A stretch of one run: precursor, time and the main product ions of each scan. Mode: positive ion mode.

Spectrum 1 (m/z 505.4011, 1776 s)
420.005 9, 421.091 7, 445.166 14, 446.131 11, 447.253 21, 487.343 28, 488.372 16, 496.834 36, 497.497 16, 505.395 100

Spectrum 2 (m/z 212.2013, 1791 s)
100.131 36, 123.160 9, 127.106 3, 141.150 32, 152.187 24, 153.181 16, 154.190 13, 194.232 7, 195.229 5, 212.203 100

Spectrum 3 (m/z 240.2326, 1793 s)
100.120 98, 141.122 24, 154.185 13, 164.161 28, 180.147 55, 181.202 100, 183.174 9, 194.146 6, 222.240 16, 223.186 21

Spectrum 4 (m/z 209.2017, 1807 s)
138.174 7, 139.155 52, 149.017 65, 152.189 65, 163.196 9, 166.124 15, 167.073 44, 182.199 100, 191.071 82, 192.206 51

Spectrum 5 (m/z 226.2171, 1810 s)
72.063 3, 100.098 21, 123.120 3, 141.085 10, 166.120 33, 167.126 19, 184.163 3, 208.150 6, 209.089 3, 226.220 100

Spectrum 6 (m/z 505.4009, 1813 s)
343.330 13, 417.245 21, 420.959 24, 445.034 39, 447.217 59, 469.330 21, 487.286 84, 488.284 52, 496.823 100, 497.489 40

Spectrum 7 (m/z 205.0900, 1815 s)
121.085 7, 135.053 10, 145.046 10, 147.155 10, 149.113 100, 161.173 7, 163.174 16, 164.022 31, 177.133 11, 187.105 26

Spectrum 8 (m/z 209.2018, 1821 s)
138.184 5, 139.117 43, 149.117 70, 151.183 7, 152.159 69, 153.189 20, 167.117 35, 182.167 100, 191.179 74, 192.132 62

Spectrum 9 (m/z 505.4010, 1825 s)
355.158 15, 417.350 15, 421.175 16, 445.257 42, 446.168 20, 447.151 52, 486.875 18, 487.553 69, 488.378 40, 497.049 100

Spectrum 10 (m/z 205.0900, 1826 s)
123.051 7, 147.115 11, 149.024 100, 161.154 9, 163.163 12, 164.035 35, 177.168 19, 180.118 5, 187.105 28, 188.103 5

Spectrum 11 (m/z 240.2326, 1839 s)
100.136 89, 141.182 29, 142.171 5, 154.133 12, 164.193 27, 168.205 5, 180.177 51, 181.197 100, 198.165 4, 222.232 12

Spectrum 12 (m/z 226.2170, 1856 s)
86.101 22, 100.104 22, 123.098 4, 141.171 13, 150.147 5, 166.057 34, 167.146 18, 168.206 6, 208.164 5, 226.219 100

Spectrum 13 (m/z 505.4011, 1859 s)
420.044 18, 421.090 20, 423.115 16, 445.087 51, 447.271 54, 460.664 13, 461.371 12, 487.427 54, 488.419 59, 497.103 100

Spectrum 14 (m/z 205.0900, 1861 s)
145.077 5, 147.096 14, 149.114 100, 159.056 6, 164.112 31, 177.223 6, 188.157 6

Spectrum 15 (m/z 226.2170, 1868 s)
100.104 24, 140.186 2, 141.146 10, 166.130 36, 167.191 18, 168.163 5, 184.147 2, 208.230 5, 209.264 3, 226.220 100

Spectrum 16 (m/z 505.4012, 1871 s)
355.338 17, 420.265 13, 421.129 14, 445.210 32, 447.320 37, 448.083 9, 469.268 11, 487.480 80, 488.458 33, 497.096 100

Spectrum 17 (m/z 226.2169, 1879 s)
100.106 66, 141.134 41, 165.179 4, 166.096 100, 167.216 56, 169.210 5, 184.178 10, 208.160 13, 209.106 12

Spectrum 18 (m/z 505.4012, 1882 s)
421.001 26, 428.274 13, 445.201 43, 446.168 14, 447.225 39, 461.284 14, 469.397 14, 487.324 72, 488.362 37, 496.962 100

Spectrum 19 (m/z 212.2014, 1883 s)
86.121 100, 122.947 21, 141.152 48, 152.160 42, 153.141 26, 155.194 8, 169.173 9, 170.160 10, 194.166 10, 195.202 11

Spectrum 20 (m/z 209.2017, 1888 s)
138.159 10, 149.125 55, 153.158 15, 166.215 12, 167.091 42, 182.216 100, 191.047 92, 192.206 58

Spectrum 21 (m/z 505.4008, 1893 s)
389.171 14, 417.184 27, 421.141 25, 445.204 48, 446.235 15, 447.145 38, 469.472 16, 487.287 54, 488.317 34, 497.123 100

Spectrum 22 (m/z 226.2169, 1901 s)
86.110 20, 100.100 23, 123.118 4, 141.146 10, 150.121 5, 166.119 32, 167.196 18, 208.167 5, 209.188 4, 226.214 100

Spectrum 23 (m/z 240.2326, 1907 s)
100.112 100, 123.154 11, 141.130 28, 154.158 10, 164.150 20, 180.113 58, 182.158 17, 183.116 8, 222.256 18, 223.273 17

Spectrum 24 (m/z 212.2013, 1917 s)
58.024 7, 72.102 89, 100.096 100, 108.149 8, 114.157 6, 126.149 9, 127.151 12, 141.088 91, 152.140 68, 194.219 22

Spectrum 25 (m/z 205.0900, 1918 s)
119.144 5, 133.089 7, 145.102 11, 147.047 10, 149.146 100, 159.183 11, 163.185 10, 164.032 22, 187.158 26

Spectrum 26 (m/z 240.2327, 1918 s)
100.126 100, 154.067 13, 164.201 22, 169.182 7, 180.113 64, 181.151 100, 182.235 13, 194.181 9, 222.110 19, 223.161 21

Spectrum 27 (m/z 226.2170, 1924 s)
86.095 57, 100.125 67, 123.155 13, 141.122 40, 150.114 16, 166.142 100, 167.155 50, 184.171 7, 208.115 16, 209.222 9

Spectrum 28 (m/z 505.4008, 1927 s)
421.160 8, 445.219 13, 446.111 5, 447.269 15, 461.356 6, 487.321 36, 488.316 13, 496.865 21, 497.531 13, 505.397 100

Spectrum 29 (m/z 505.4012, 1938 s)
355.160 7, 417.267 10, 420.728 24, 445.191 38, 446.189 17, 447.108 25, 463.094 8, 487.350 42, 488.282 35, 497.006 100

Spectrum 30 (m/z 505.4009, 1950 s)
253.073 14, 387.170 17, 421.171 18, 445.149 43, 446.257 22, 447.228 37, 463.222 15, 487.402 52, 488.428 46, 497.130 100

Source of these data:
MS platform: LTQ Velos ETD
Sample: method: LC-MS/MS lipidomics, positive mode; run type: pooled QC
Project: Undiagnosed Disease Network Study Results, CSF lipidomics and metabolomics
